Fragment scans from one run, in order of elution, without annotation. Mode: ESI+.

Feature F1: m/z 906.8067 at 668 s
mz,intensity
226.9511,36
227.9580,14
294.9366,16
362.9266,47
430.9115,100
431.9102,26
498.8992,43
499.9068,13
566.8799,19
634.8758,22

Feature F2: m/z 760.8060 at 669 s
mz,intensity
120.0519,21
158.9639,38
226.9513,100
265.9558,30
336.9289,21
350.9347,23
353.1005,24
430.9185,43
536.9595,22
564.9109,21

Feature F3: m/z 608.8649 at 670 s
mz,intensity
200.9533,83
226.9511,65
265.9632,48
266.9713,21
294.9385,32
336.9248,100
362.9191,31
401.9184,24
404.9083,51
453.8801,21

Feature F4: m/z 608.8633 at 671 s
mz,intensity
135.0539,10
200.9527,43
226.9512,30
270.9794,17
336.9232,100
362.9333,10
404.9124,11
430.9175,12
447.9109,14
587.2571,11

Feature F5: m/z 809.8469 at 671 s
mz,intensity
226.9524,100
265.9623,29
336.9316,24
362.9265,31
401.9331,22
404.9122,37
430.9123,48
469.9302,36
472.8918,35
651.8420,27

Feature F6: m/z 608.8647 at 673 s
mz,intensity
129.9891,31
200.9532,62
201.9601,18
226.9537,60
242.9266,18
265.9637,26
271.9646,18
336.9285,100
362.9231,21
404.9169,31

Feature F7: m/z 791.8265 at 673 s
mz,intensity
158.9700,31
226.9532,100
228.9665,31
265.9578,32
294.9254,20
393.2809,28
402.0038,20
583.9511,20
608.8908,28
770.8585,22

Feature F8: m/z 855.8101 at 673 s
mz,intensity
226.9518,100
227.9628,20
295.9426,19
362.9352,31
432.9252,21
447.8974,27
498.8959,24
514.9085,27
515.8883,50
583.8886,27

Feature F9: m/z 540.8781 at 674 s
mz,intensity
129.9872,26
132.9930,13
158.9648,25
197.9723,14
200.9550,100
201.9582,17
221.9778,13
226.9557,14
366.9020,13
378.9118,14

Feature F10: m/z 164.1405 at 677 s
mz,intensity
103.0556,21
107.0496,18
120.0829,40
121.0809,15
122.0943,15
132.0788,15
133.0894,15
134.0986,100
135.1054,92
149.1192,48

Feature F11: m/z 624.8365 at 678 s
mz,intensity
158.9662,32
214.9881,16
226.9544,100
251.1888,17
270.9818,17
282.9479,18
294.9452,19
355.8920,18
622.4260,16
622.5502,19

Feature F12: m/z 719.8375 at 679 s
mz,intensity
158.9634,37
226.9542,100
242.9235,50
243.9408,28
294.9401,28
310.9192,26
362.9272,33
420.8930,32
422.8879,29
472.9025,25

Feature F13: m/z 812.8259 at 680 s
mz,intensity
226.9560,100
404.9150,29
430.9139,30
469.9304,32
472.9110,20
537.9008,35
540.8915,46
608.8828,31
676.8644,21
808.8829,21

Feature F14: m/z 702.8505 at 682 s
mz,intensity
158.9814,13
226.9745,73
294.9705,22
362.9621,86
430.9571,100
432.9669,7
437.9365,5
498.9542,19
566.9416,24
634.9331,12

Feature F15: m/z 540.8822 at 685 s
mz,intensity
130.0166,14
135.0292,28
158.9968,23
200.9912,100
202.0050,16
223.1483,13
226.9962,42
266.0128,44
406.0228,18
505.3668,16

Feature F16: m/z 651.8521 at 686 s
mz,intensity
106.9719,18
158.9953,29
159.0314,17
198.0414,18
222.0169,17
226.9975,100
243.9940,43
312.1822,16
334.0067,18
336.9988,32

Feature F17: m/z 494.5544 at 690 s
mz,intensity
133.0966,36
158.9961,90
226.9951,100
237.1152,43
250.2319,41
318.8509,32
332.9389,25
359.2542,28
459.2687,29
492.4046,28

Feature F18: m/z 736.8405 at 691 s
mz,intensity
158.9942,35
226.9978,100
294.9981,28
362.9987,83
431.0039,85
432.0029,25
499.0027,32
567.0034,41
635.0002,22
703.0053,31

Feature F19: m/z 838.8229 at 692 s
mz,intensity
158.9976,7
226.9963,64
266.0182,8
295.0005,13
362.9998,63
431.0005,100
432.0121,10
498.9954,23
566.9979,17
703.0184,9

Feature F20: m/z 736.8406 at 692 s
mz,intensity
226.9979,100
235.2039,19
297.1692,18
362.9972,86
431.0017,68
432.0162,28
498.9949,37
566.9988,51
635.0064,42
703.0147,51

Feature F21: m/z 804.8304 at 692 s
mz,intensity
226.9978,100
228.0021,19
295.0019,18
362.9992,43
430.9960,75
498.9999,35
567.9875,19
635.0014,19
703.0153,32
771.0239,24

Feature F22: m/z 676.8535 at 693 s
mz,intensity
155.1280,20
158.9988,28
200.9927,23
226.9989,77
266.0157,53
336.9933,69
402.0151,26
404.9957,100
430.9982,30
472.9977,37

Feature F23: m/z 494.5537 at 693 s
mz,intensity
158.9942,70
193.0905,46
200.9886,49
216.9577,33
226.9962,100
230.9770,33
357.2376,42
361.2192,37
378.2299,40
383.3919,34

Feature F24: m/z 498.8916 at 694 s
mz,intensity
58.0607,4
90.9960,7
158.9958,100
159.9994,11
198.0060,5
226.9974,94
229.0103,8
253.0141,4
293.1273,4
496.4155,5

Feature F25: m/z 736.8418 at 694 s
mz,intensity
158.9970,22
226.9973,86
228.0032,18
362.9995,34
431.0014,100
498.9992,14
566.9924,19
635.0045,34
703.0032,26
703.0225,17

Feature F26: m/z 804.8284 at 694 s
mz,intensity
158.9989,24
226.9973,100
362.9954,28
431.0019,67
498.9979,40
499.9963,21
568.0212,20
638.9938,20
703.0124,36
771.0087,21

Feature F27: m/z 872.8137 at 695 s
mz,intensity
158.9928,29
226.9964,100
235.1493,19
363.0017,57
364.0018,20
430.9998,87
498.9987,31
703.0023,28
771.0127,42
830.4431,25

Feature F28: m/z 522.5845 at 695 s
mz,intensity
179.0643,30
200.9861,25
226.9977,100
253.0428,22
312.2543,24
320.9237,26
385.2577,29
430.9951,23
482.0990,26
520.7020,47

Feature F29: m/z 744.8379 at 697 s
mz,intensity
226.9971,30
295.0103,26
336.9992,47
362.9988,27
402.0257,43
404.9969,32
431.0000,26
470.0247,31
472.9975,100
498.9901,29

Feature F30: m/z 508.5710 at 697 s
mz,intensity
137.0854,73
158.9973,74
173.1191,77
200.9891,71
226.9997,100
240.0183,69
278.1594,74
334.0270,69
363.0040,71
506.4400,87

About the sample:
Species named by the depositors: Scleractinia
MS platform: maXis
Preparation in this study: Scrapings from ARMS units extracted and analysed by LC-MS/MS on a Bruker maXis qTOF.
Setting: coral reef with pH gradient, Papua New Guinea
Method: maXis qTOF LC-MS
Material: ARMS unit scrapings
Data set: Papua New Guinea pH gradient ARMS
